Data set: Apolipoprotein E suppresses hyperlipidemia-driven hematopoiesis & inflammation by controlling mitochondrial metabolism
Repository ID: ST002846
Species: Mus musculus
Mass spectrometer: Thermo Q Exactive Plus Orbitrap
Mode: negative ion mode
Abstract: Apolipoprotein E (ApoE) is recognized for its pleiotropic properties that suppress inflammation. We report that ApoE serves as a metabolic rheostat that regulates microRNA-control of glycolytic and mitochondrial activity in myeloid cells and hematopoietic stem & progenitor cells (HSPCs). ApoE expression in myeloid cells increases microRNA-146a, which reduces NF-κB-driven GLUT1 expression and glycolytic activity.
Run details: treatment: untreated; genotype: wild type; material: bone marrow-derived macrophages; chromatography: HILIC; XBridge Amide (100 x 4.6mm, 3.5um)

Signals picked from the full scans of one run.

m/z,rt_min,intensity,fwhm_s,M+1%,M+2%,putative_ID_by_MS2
82.955,3.86,1.4e6,12,-,-,
89.025,3.89,4.0e6,12,-,-,
217.003,3.89,1.6e6,19,7,-,
61.988,3.92,1.9e7,5,-,-,
141.017,3.92,1.3e7,22,4,-,
156.991,3.92,8.5e6,19,-,-,
155.002,3.92,7.9e6,42,2,1,
61.988,3.94,2.8e7,5,-,-,
116.072,4.00,1.5e6,268,-,-,C5H10NO2-
61.988,4.03,1.5e8,10,-,-,
247.893,4.06,4.5e6,30,-,-,
61.988,4.08,1.2e8,7,-,-,
130.088,4.08,2.8e6,23,-,-,
243.900,4.11,8.8e7,32,-,-,
244.897,4.11,3.6e7,32,4,3,
245.895,4.11,3.5e7,32,-,-,
209.949,4.14,1.6e8,28,12,14,
240.902,4.14,2.0e6,37,-,-,
128.036,4.17,1.4e6,282,-,-,C5H6NO3-
61.988,4.22,1.9e8,10,0,1,
201.077,4.22,2.7e6,38,11,-,
161.914,4.25,9.0e6,54,-,-,
146.966,4.28,1.4e7,69,-,-,
198.905,4.28,8.5e6,37,-,-,
124.984,4.28,3.1e6,35,-,-,
197.907,4.28,2.9e6,32,-,-,
240.925,4.28,2.5e6,23,-,-,
61.988,4.31,1.8e8,7,-,-,
121.030,4.31,6.6e6,8,-,-,
61.988,4.36,1.9e8,12,-,-,
62.039,4.39,1.6e6,10,-,-,
141.017,4.42,6.7e6,17,-,-,
89.025,4.42,3.7e6,18,-,-,
61.988,4.47,1.7e8,7,-,-,
60.017,4.47,3.6e6,14,-,-,
62.039,4.50,2.2e6,12,-,-,
61.988,4.56,1.7e8,8,-,-,
162.940,4.67,4.3e6,61,-,-,
136.892,4.78,2.8e6,54,-,-,
61.988,4.81,1.4e8,12,-,-,
115.004,4.84,1.4e6,7,-,-,C4H3O4-
60.017,4.96,4.4e6,32,-,-,
134.895,4.98,2.2e7,34,-,-,
136.892,4.98,7.3e6,27,-,-,
61.018,4.98,2.7e6,160,-,-,
135.895,4.98,2.5e6,25,6,28,
89.025,5.01,3.2e6,25,-,-,
143.072,5.01,2.2e6,12,-,-,
159.067,5.04,5.9e6,71,7,-,
115.004,5.04,2.8e6,35,-,-,C4H3O4-
61.988,5.10,1.4e7,10,-,-,
80.917,5.18,2.8e6,8,-,-,
301.052,5.18,1.9e6,92,-,-,
78.919,5.21,3.5e6,8,-,-,
60.017,5.24,4.7e6,110,-,-,
80.917,5.29,4.1e6,7,-,-,
180.842,5.32,1.6e6,22,-,-,
178.844,5.32,1.6e6,22,-,-,
333.092,5.32,1.5e6,20,15,-,
171.103,5.35,1.7e7,37,9,-,
159.103,5.35,4.6e6,40,8,-,
78.919,5.35,4.3e6,8,-,-,
265.075,5.35,3.9e6,92,9,3,
135.045,5.35,1.4e6,46,8,-,
78.919,5.43,4.6e6,9,-,-,
187.134,5.43,4.5e6,41,10,-,
129.020,5.43,2.1e6,36,5,-,C5H5O4-
157.087,5.52,7.1e6,66,8,-,
80.917,5.63,5.0e6,22,-,-,
78.919,5.63,4.7e6,8,-,-,
130.088,5.66,2.6e6,131,-,-,C6H12NO2-
121.030,5.71,2.2e7,59,8,-,
183.103,5.71,1.7e6,54,11,-,
100.004,5.80,1.5e6,71,-,-,
145.051,5.83,3.4e7,39,-,-,C6H9O4-
145.087,5.83,4.3e6,70,7,-,
72.993,5.83,1.7e6,34,-,-,
101.061,5.83,1.5e6,44,5,-,
174.122,5.83,1.5e6,68,-,-,
173.119,5.91,1.7e7,70,-,-,
80.917,5.91,4.8e6,17,-,-,
78.919,5.91,4.7e6,17,-,-,
143.072,5.97,5.5e6,73,7,1,
146.054,5.97,1.9e6,38,15,-,
87.009,6.00,5.8e6,10,-,-,
227.129,6.00,2.8e6,29,12,-,
291.145,6.06,2.0e6,33,13,-,
229.145,6.09,2.7e6,21,12,-,
133.051,6.11,2.8e6,24,-,-,
141.017,6.14,1.9e7,76,-,-,
189.114,6.20,2.2e6,27,10,-,
147.066,6.23,1.4e6,17,7,-,
157.051,6.29,5.9e6,31,8,-,
185.082,6.29,3.8e6,43,-,-,
203.093,6.29,3.1e6,33,9,-,
156.991,6.31,9.8e6,111,-,-,
187.098,6.31,3.1e6,50,9,-,
217.003,6.31,1.5e6,70,7,-,
131.072,6.34,6.5e6,48,6,-,
117.056,6.40,5.4e6,15,5,-,
